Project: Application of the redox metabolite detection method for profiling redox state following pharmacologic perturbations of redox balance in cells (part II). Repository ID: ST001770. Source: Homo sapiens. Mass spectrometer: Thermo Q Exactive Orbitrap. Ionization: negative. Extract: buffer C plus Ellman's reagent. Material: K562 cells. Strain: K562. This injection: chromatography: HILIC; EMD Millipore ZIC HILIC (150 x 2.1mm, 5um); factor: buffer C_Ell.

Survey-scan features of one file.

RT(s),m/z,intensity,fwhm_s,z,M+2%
505,376.935,7.4e4,6,-,-
505,289.029,7.3e4,9,-,-
505,362.042,7.2e4,6,-,-
505,483.987,7.2e4,4,-,-
505,409.044,7.2e4,6,-,-
505,524.029,6.9e4,6,-,-
505,220.049,6.8e4,9,-,-
505,390.049,6.6e4,4,-,-
505,403.094,6.5e4,19,-,-
505,291.008,6.3e4,11,-,-
507,319.031,1.5e5,8,-,-
507,365.054,7.1e4,6,-,-
508,157.037,8.9e5,19,-,-
508,381.032,3.5e5,24,1,-
508,291.036,2.1e5,8,-,-
508,320.092,1.6e5,13,-,-
508,288.957,1.5e5,11,-,-
508,290.955,1.2e5,11,-,-
508,561.099,1.0e5,6,-,-
508,454.891,1.0e5,6,-,-
508,230.003,1.0e5,6,-,-
508,227.088,9.0e4,9,-,-
508,246.047,8.0e4,6,-,-
508,579.953,7.5e4,9,-,-
508,398.059,7.0e4,6,-,-
509,337.042,4.2e5,9,-,-
510,144.007,7.6e5,15,-,-
510,83.014,7.1e5,21,-,-
510,227.008,6.5e5,9,-,-
510,226.987,5.9e5,13,-,-
510,214.997,5.8e5,13,-,-
510,229.977,5.8e5,19,-,-
510,260.980,5.2e5,6,-,-
510,166.044,4.5e5,11,-,-
510,182.988,4.4e5,15,-,-
510,258.982,4.2e5,7,-,-
510,124.988,3.6e5,17,-,-
510,247.004,3.4e5,12,-,-
510,227.015,3.4e5,14,-,-
510,193.024,3.1e5,28,-,-
510,226.982,2.7e5,4,-,-
510,194.059,2.0e5,13,-,-
510,398.929,1.5e5,12,-,-
510,270.798,1.3e5,4,-,-
510,593.943,1.1e5,19,-,-
510,359.049,9.9e4,11,-,-
510,482.116,9.8e4,6,-,-
510,225.994,9.5e4,6,-,-
510,450.869,8.8e4,6,-,-
510,283.987,8.5e4,6,-,-
510,226.971,8.3e4,6,-,-
510,567.001,8.2e4,13,-,-
510,294.180,7.6e4,9,-,-
510,382.063,7.5e4,6,-,-
510,326.188,6.9e4,6,-,-
510,300.039,6.3e4,6,-,-
512,94.925,1.1e6,15,-,-
512,275.054,1.0e6,11,1,46
512,326.065,9.1e5,9,1,30
512,130.015,8.3e5,17,-,-
512,246.057,5.7e5,15,1,27
512,130.889,5.3e5,9,-,-
512,146.867,5.2e5,9,-,-
512,128.892,4.7e5,9,-,-
512,144.870,4.6e5,9,-,-
512,546.958,4.5e5,12,1,5
512,230.998,3.9e5,17,-,-
512,160.842,3.4e5,15,-,-
512,321.049,3.1e5,12,1,-
512,72.943,2.2e5,13,-,-
512,239.077,2.1e5,11,-,-
512,172.025,1.8e5,15,-,-
512,247.040,1.7e5,12,-,-
512,328.169,1.6e5,13,-,-
512,366.971,1.5e5,10,-,-
512,227.104,1.4e5,6,-,-
512,323.063,1.4e5,13,-,-
512,358.126,1.3e5,9,-,-
512,268.801,1.3e5,7,-,-
512,226.978,1.1e5,9,-,-
512,383.986,1.0e5,6,-,-
512,222.992,1.0e5,10,-,-
512,152.884,1.0e5,11,-,-
512,319.007,8.8e4,9,-,-
512,625.932,8.3e4,6,-,-
512,226.905,7.0e4,9,-,-
512,287.973,6.2e4,6,-,-
514,88.004,7.1e5,43,-,-
514,182.010,5.9e5,30,-,-
514,246.020,5.6e5,11,-,-
514,227.006,4.7e5,16,-,-
514,170.833,4.6e5,11,-,-
514,242.007,3.4e5,5,-,-
514,103.999,2.2e5,32,-,-
514,70.946,2.0e5,11,-,-
514,154.015,2.0e5,9,-,-
514,216.993,2.0e5,13,-,-
514,172.830,1.8e5,11,-,-
514,196.986,1.7e5,11,-,-
514,72.993,1.6e5,19,-,-
514,227.088,1.2e5,9,-,-
514,201.052,1.0e5,13,-,-
514,561.971,9.9e4,9,-,-
514,293.010,9.5e4,6,-,-
514,344.110,8.1e4,6,-,-
514,242.104,7.8e4,4,-,-
515,245.007,9.0e5,11,-,-
516,161.009,1.0e6,49,-,-
516,105.019,5.9e5,21,-,-
516,174.041,5.6e5,15,-,-
516,213.982,3.8e5,24,-,-
516,162.839,3.8e5,15,-,-
516,223.997,3.7e5,9,-,-
516,286.003,3.5e5,6,-,-
516,563.950,2.9e5,6,1,-
516,127.004,2.1e5,21,-,-
516,578.950,1.9e5,19,-,-
516,176.028,1.9e5,17,-,-
516,369.122,1.7e5,5,-,-
516,233.044,1.5e5,6,-,-
516,170.997,1.4e5,9,-,-
516,245.026,1.3e5,9,-,-
516,347.076,1.2e5,10,-,-
516,185.987,1.2e5,13,-,-
516,447.078,1.2e5,5,-,-
516,261.062,1.0e5,11,-,-
516,534.219,1.0e5,6,-,-
516,291.073,9.2e4,12,-,-
516,247.046,7.3e4,6,-,-
516,389.051,6.7e4,6,-,-
516,244.005,6.3e4,4,-,-
516,410.040,6.1e4,6,-,-
516,259.985,6.1e4,6,-,-
516,248.978,6.1e4,9,-,-
516,427.127,6.0e4,11,-,-
517,366.110,7.0e5,26,-,-
518,323.080,4.2e5,13,-,-
518,195.811,4.0e5,13,-,-
518,199.805,2.4e5,26,-,-
518,335.017,1.6e5,27,-,-
518,257.982,1.5e5,5,-,-
518,547.169,1.5e5,5,1,-
518,228.982,1.5e5,7,-,-
518,123.999,1.4e5,13,-,-
518,559.134,1.2e5,5,-,-
518,322.083,8.9e4,11,-,-
518,249.025,8.7e4,6,-,-
518,277.033,8.4e4,6,-,-
518,294.077,8.4e4,7,-,-
518,134.865,7.2e4,9,-,-
518,309.047,7.0e4,11,-,-
518,135.045,6.7e4,21,-,-
518,431.105,6.5e4,15,-,-
518,223.047,6.2e4,6,-,-
519,327.057,1.1e5,19,-,-
519,319.031,7.1e4,9,-,-
520,197.808,5.0e5,26,-,-
520,305.052,3.2e5,12,-,-
520,355.052,3.0e5,12,1,-
520,228.064,3.0e5,16,-,-
520,74.025,2.2e5,17,-,-
520,574.095,1.0e5,10,1,-
520,352.029,1.0e5,6,-,-
520,229.083,9.2e4,5,-,-
520,310.105,8.5e4,5,-,-
520,483.098,8.1e4,4,-,-
520,413.040,8.1e4,13,-,-
520,98.025,7.7e4,24,-,-
520,277.145,7.0e4,6,-,-
520,241.960,6.9e4,6,-,-
520,256.050,6.2e4,9,-,-
520,379.089,6.1e4,4,-,-
520,332.057,6.1e4,9,-,-
522,350.031,1.5e5,7,-,-
522,481.101,8.9e4,10,-,-
523,448.123,1.8e5,14,1,-
523,249.109,1.7e5,6,-,-
523,298.115,1.6e5,15,1,-
523,549.175,1.4e5,9,1,33
523,123.062,1.2e5,11,-,-
523,239.060,8.4e4,26,-,-
523,158.127,8.0e4,13,-,-
523,466.134,7.8e4,6,-,-
523,610.160,7.3e4,6,-,-
523,355.068,6.8e4,6,-,-
523,237.062,5.9e4,11,-,-
524,680.249,1.5e5,9,1,27
525,166.039,5.6e5,15,-,-
525,328.117,5.4e5,12,1,-
525,439.149,3.7e5,12,1,-
525,554.213,3.4e5,11,1,33
525,80.965,2.7e5,37,-,-
525,168.036,2.4e5,15,-,-
525,331.555,2.3e5,9,-,-
525,351.075,2.0e5,13,-,-
525,328.079,1.9e5,12,-,-
525,93.035,1.2e5,28,-,-
525,241.072,1.2e5,6,-,-
525,78.959,1.1e5,9,-,-
525,445.125,9.3e4,10,-,-
525,169.099,9.0e4,13,-,-
525,155.059,7.8e4,17,-,-
525,250.145,7.0e4,32,-,-
525,72.009,6.5e4,9,-,-
525,377.089,6.3e4,11,-,-
525,447.139,6.1e4,9,-,-
526,288.121,2.7e5,11,-,-
526,411.166,1.3e5,11,-,-
526,320.101,1.2e5,7,-,-
526,428.110,7.6e4,9,-,-
527,664.120,8.7e5,14,1,9
527,163.074,4.1e5,19,-,-
527,226.049,3.2e5,10,-,-
527,436.160,3.1e5,13,1,-
527,316.117,2.1e5,12,1,-
527,207.034,1.9e5,43,-,-
527,152.996,1.6e5,13,-,-
527,297.109,1.6e5,11,-,-
527,334.126,1.5e5,24,-,-
527,690.321,1.4e5,10,1,34
527,297.883,1.3e5,6,-,-
527,588.176,1.2e5,12,1,-
527,194.049,1.2e5,11,-,-
527,649.307,1.2e5,8,1,-
527,816.355,1.1e5,9,-,-
527,346.128,1.1e5,11,-,-
527,341.073,1.0e5,13,-,-
527,423.142,9.3e4,9,-,-
527,346.090,9.2e4,13,-,-
527,386.123,8.8e4,12,-,-
527,74.991,7.8e4,11,-,-
527,371.020,7.1e4,21,-,-
527,324.059,6.8e4,6,-,-
527,322.090,6.5e4,6,-,-
527,230.020,6.4e4,9,-,-
527,299.106,6.3e4,6,-,-
528,430.113,7.5e4,13,-,-
529,283.114,8.3e5,11,1,-
529,319.100,6.7e5,11,-,-
529,211.002,4.0e5,11,-,-
529,304.079,4.0e5,12,1,-
529,152.044,2.8e5,15,-,-
529,261.132,2.3e5,9,-,-
529,88.043,1.7e5,9,-,-
529,140.983,1.5e5,9,-,-
529,190.018,1.4e5,15,-,-
529,387.079,1.3e5,12,1,-
529,224.057,1.3e5,8,-,-
529,559.249,1.1e5,11,-,-
529,159.066,1.0e5,15,-,-
529,357.047,9.1e4,12,-,-
529,229.002,8.7e4,9,-,-
529,321.105,8.4e4,12,-,-
529,302.101,7.9e4,12,-,-
529,387.061,7.9e4,11,-,-
529,89.037,7.6e4,11,-,-
529,369.050,6.7e4,9,-,-
529,75.045,6.7e4,13,-,-
529,383.065,6.3e4,11,-,-
529,339.058,6.1e4,6,-,-
531,73.030,6.7e5,151,-,-
531,357.068,6.1e5,10,1,-
531,383.101,6.0e5,14,1,-
531,188.021,4.4e5,19,-,-
531,397.089,3.0e5,11,-,-
531,212.066,2.0e5,15,-,-
531,307.115,1.7e5,14,-,-
531,382.105,1.4e5,14,-,-
531,295.885,1.3e5,14,-,-
531,341.151,1.1e5,13,-,-
531,254.016,1.0e5,16,-,-
531,86.025,7.7e4,21,-,-
531,131.048,7.6e4,9,-,-
531,540.217,7.4e4,11,-,-
531,223.029,7.2e4,24,-,-
531,249.150,6.7e4,13,-,-
531,304.069,6.2e4,9,-,-
532,352.094,6.3e5,12,-,-
532,339.075,1.6e5,11,1,-
532,224.066,1.2e5,16,-,-
533,168.013,6.1e5,15,-,-
533,255.992,3.0e5,12,-,-
533,293.037,2.4e5,10,-,-
533,139.990,1.9e5,15,-,-
533,258.062,1.6e5,11,-,-
533,211.083,1.5e5,13,-,-
533,95.934,1.2e5,9,-,-
533,177.041,1.1e5,17,-,-
533,369.085,1.0e5,9,-,-
533,110.025,8.8e4,13,-,-
533,338.078,8.7e4,9,-,-
533,364.070,7.9e4,9,-,-
533,375.079,7.7e4,13,-,-
533,102.056,7.5e4,19,-,-
533,364.057,6.8e4,11,-,-
533,430.009,6.4e4,12,-,-
535,130.015,4.6e5,21,-,-
535,396.096,3.0e5,29,-,-
535,365.054,2.7e5,15,-,-
535,194.046,1.8e5,11,-,-
535,378.086,1.8e5,16,-,-
535,115.040,1.6e5,32,-,-
535,197.943,1.6e5,11,-,-
535,92.048,1.4e5,13,-,-
535,329.013,1.3e5,8,-,-
535,398.059,1.1e5,17,-,-
535,247.059,9.1e4,6,-,-
535,144.030,8.9e4,17,-,-
535,127.999,8.1e4,19,-,-
535,125.018,8.0e4,15,-,-
535,353.994,8.0e4,9,-,-
535,138.002,7.7e4,11,-,-
535,329.997,7.7e4,13,-,-
535,239.140,7.2e4,21,-,-
535,282.972,6.7e4,10,-,-
535,399.085,6.2e4,6,-,-
535,623.727,6.1e4,6,-,-
537,302.959,3.8e5,9,-,-
537,395.084,6.9e4,10,-,-
538,112.988,7.3e5,17,-,-
538,140.984,5.1e5,15,-,-
538,227.202,2.2e5,29,-,-
538,151.985,1.7e5,13,-,-
538,100.986,1.6e5,30,-,-
538,81.046,1.6e5,34,-,-
538,171.103,1.5e5,32,-,-
538,321.095,1.2e5,6,-,-
538,396.961,1.2e5,14,-,-
538,205.160,1.1e5,30,-,-
538,151.040,1.1e5,28,-,-
538,559.134,1.1e5,10,-,-
538,226.985,9.7e4,9,-,-
538,304.954,9.3e4,6,-,-
538,269.088,9.2e4,11,-,-
538,143.976,9.2e4,11,-,-
538,317.025,9.0e4,9,-,-
538,99.045,8.7e4,11,-,-
538,402.061,8.5e4,16,-,-
538,282.252,7.4e4,19,-,-
538,226.987,7.4e4,4,-,-
538,95.980,7.0e4,24,-,-
538,370.100,6.0e4,15,-,-
539,383.986,4.6e5,13,1,4
539,280.977,4.0e5,10,-,-
539,494.046,2.3e5,10,-,-
539,516.027,6.0e4,9,-,-
540,95.014,5.2e5,24,-,-
540,394.081,4.1e5,29,-,-
540,378.073,3.8e5,18,-,-
540,270.011,3.3e5,11,-,-
540,149.046,3.2e5,26,-,-
540,265.057,3.0e5,13,-,-
540,125.024,2.6e5,24,-,-
540,380.048,2.2e5,20,1,-
540,139.980,2.1e5,9,-,-
540,141.017,1.8e5,13,-,-
540,170.997,1.7e5,13,-,-
540,235.122,1.7e5,24,-,-
540,130.999,1.5e5,17,-,-
540,393.084,1.5e5,8,-,-
540,335.062,1.5e5,14,-,-
540,332.012,1.4e5,5,-,-
540,360.071,1.3e5,10,-,-
540,153.017,1.1e5,15,-,-
540,395.100,1.1e5,8,-,-
540,250.046,9.8e4,5,-,-
540,226.002,9.3e4,6,-,-
540,331.018,8.6e4,6,-,-
540,122.991,8.0e4,9,-,-
540,293.052,7.9e4,6,-,-
540,426.938,6.8e4,13,-,-
540,164.072,6.8e4,11,-,-
540,417.189,6.7e4,11,-,-
540,118.023,6.7e4,9,-,-
540,330.041,6.7e4,13,-,-
540,261.062,6.5e4,19,-,-
540,326.188,6.5e4,13,-,-
540,228.081,6.3e4,13,-,-
540,243.028,6.2e4,9,-,-
540,287.041,6.2e4,9,-,-
540,226.018,6.1e4,11,-,-
541,309.916,7.9e5,11,-,-
541,359.120,5.6e5,10,1,-
541,353.073,2.0e5,16,1,-
541,547.169,1.6e5,11,-,-
541,685.137,1.2e5,12,1,-
542,397.080,6.6e5,11,1,-
542,401.058,4.8e5,15,-,-
542,229.977,3.3e5,11,-,-
542,181.029,3.2e5,15,-,-
542,114.056,2.9e5,34,-,-
542,793.176,2.8e5,9,-,-
542,395.969,2.8e5,13,-,-
542,803.098,2.8e5,11,-,-
542,90.028,2.4e5,41,-,-
542,231.099,2.2e5,12,-,-
542,396.084,2.2e5,10,-,-
542,78.959,1.8e5,13,-,-
542,84.009,1.7e5,15,-,-
542,277.033,1.5e5,12,-,-
